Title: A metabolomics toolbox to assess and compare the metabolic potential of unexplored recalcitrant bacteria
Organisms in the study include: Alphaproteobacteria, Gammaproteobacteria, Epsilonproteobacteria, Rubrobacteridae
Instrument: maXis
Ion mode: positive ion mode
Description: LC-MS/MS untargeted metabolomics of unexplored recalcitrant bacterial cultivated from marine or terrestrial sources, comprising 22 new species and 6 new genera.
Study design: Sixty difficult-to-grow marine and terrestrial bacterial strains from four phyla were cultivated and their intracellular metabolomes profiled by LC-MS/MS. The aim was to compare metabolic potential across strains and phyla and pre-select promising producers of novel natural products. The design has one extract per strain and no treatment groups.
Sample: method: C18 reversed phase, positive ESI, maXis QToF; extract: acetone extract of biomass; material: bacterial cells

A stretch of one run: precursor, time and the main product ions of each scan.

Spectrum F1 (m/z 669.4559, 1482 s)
669.4559 100
310.2834 1
309.2799 2
307.2646 2

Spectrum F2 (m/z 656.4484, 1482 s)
656.4477 100
625.4291 1
309.2788 1
307.2636 2
283.2626 2

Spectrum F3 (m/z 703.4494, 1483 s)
670.9625 11
670.4591 33
669.9573 78
669.4561 100
362.9273 6
226.9524 15
90.9767 8

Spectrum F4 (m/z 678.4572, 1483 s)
678.4604 100
648.4451 2
647.9435 4
647.4437 8
309.2814 2

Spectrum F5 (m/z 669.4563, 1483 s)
669.4559 100
310.2832 1
309.2799 2
307.2644 2

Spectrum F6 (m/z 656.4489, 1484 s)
656.4486 100
309.2787 1
307.2647 1
283.2655 1

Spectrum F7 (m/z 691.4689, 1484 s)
691.4689 100
657.4525 3
656.9506 5
656.4496 7
309.2805 1
307.2648 1
226.9525 1
90.9771 1

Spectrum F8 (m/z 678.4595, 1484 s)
678.4614 100
647.9447 4
647.4432 8
309.2791 1
281.2475 1

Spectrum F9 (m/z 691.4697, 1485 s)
691.4698 100
656.9526 2
656.4491 2
310.2831 1
309.2799 2
307.2644 2
226.9532 1

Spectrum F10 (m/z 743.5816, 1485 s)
743.5807 100
678.4592 3
401.9390 3
265.9633 11
226.9523 8
90.9767 5

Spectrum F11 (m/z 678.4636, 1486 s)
678.4606 100
676.4870 1
647.9445 3
647.4422 6
309.2787 1
226.9519 1

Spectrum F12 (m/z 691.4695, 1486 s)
691.4698 100
310.2850 1
309.2806 3
308.2686 1
307.2652 2

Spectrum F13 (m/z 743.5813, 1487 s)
743.5809 100
741.5258 3
692.4760 3
691.9713 5
691.4677 6
678.4652 2
265.9632 7
226.9524 10

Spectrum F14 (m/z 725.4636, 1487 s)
692.9744 12
692.4722 34
691.9714 81
691.4695 100

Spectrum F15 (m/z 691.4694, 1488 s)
691.4694 100
310.2834 1
309.2802 3
308.2672 1
307.2646 2

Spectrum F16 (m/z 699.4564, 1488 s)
699.4570 100
697.4976 4
669.4572 7
665.4410 3
664.9406 3
664.4373 5
430.9170 3
362.9281 8
309.2806 4
294.9399 3
226.9518 14
158.9648 3
90.9770 7

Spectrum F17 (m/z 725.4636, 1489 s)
692.9761 12
692.4733 32
691.9714 79
691.4694 100

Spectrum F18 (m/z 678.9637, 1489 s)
678.9634 100
677.4523 8
647.4392 1
307.2633 1

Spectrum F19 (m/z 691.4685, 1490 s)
691.4688 100
310.2833 1
309.2799 3
308.2667 1
307.2641 3

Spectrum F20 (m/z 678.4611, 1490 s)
678.4612 100
676.4855 1
675.9865 1
307.2657 2
283.2640 2

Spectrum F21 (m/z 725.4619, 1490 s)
692.9755 12
692.4733 36
691.9712 83
691.4696 100

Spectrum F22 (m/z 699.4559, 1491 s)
699.4563 100
697.4965 4
669.4539 5
665.4413 2
664.9393 5
664.4386 4
430.9153 3
362.9263 6
309.2806 3
226.9521 14
158.9641 2
90.9771 10

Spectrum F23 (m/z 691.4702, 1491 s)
691.4697 100
310.2838 1
309.2798 3
308.2679 1
307.2644 2

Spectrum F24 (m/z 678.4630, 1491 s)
678.4619 100
676.4879 1
307.2646 1
283.2654 2

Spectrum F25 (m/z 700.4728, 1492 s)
700.4732 100
697.9976 3
669.9589 3
669.4565 7
664.9400 3
664.4379 5
430.9151 3
362.9276 8
309.2814 2
294.9394 3
226.9521 13
158.9649 2
90.9768 11

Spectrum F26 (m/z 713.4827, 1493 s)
713.4824 100
679.4683 1
678.9651 3
678.4608 4
577.3448 1
310.2820 1
309.2790 3
307.2652 2
265.9637 1
226.9517 1

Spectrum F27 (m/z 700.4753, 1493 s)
700.4725 100
669.9577 4
669.4554 5
664.9395 5
664.4395 3
430.9150 2
362.9275 7
294.9405 2
281.2484 2
226.9527 12
90.9767 10

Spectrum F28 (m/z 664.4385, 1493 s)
664.4382 100
256.9621 3
120.9876 4

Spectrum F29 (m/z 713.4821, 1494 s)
713.4819 100
678.4631 1
310.2833 1
309.2799 3
308.2682 1
307.2643 2
95.0863 1

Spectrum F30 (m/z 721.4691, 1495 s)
721.4692 100
719.5127 5
691.9650 4
691.4705 17
226.9502 5
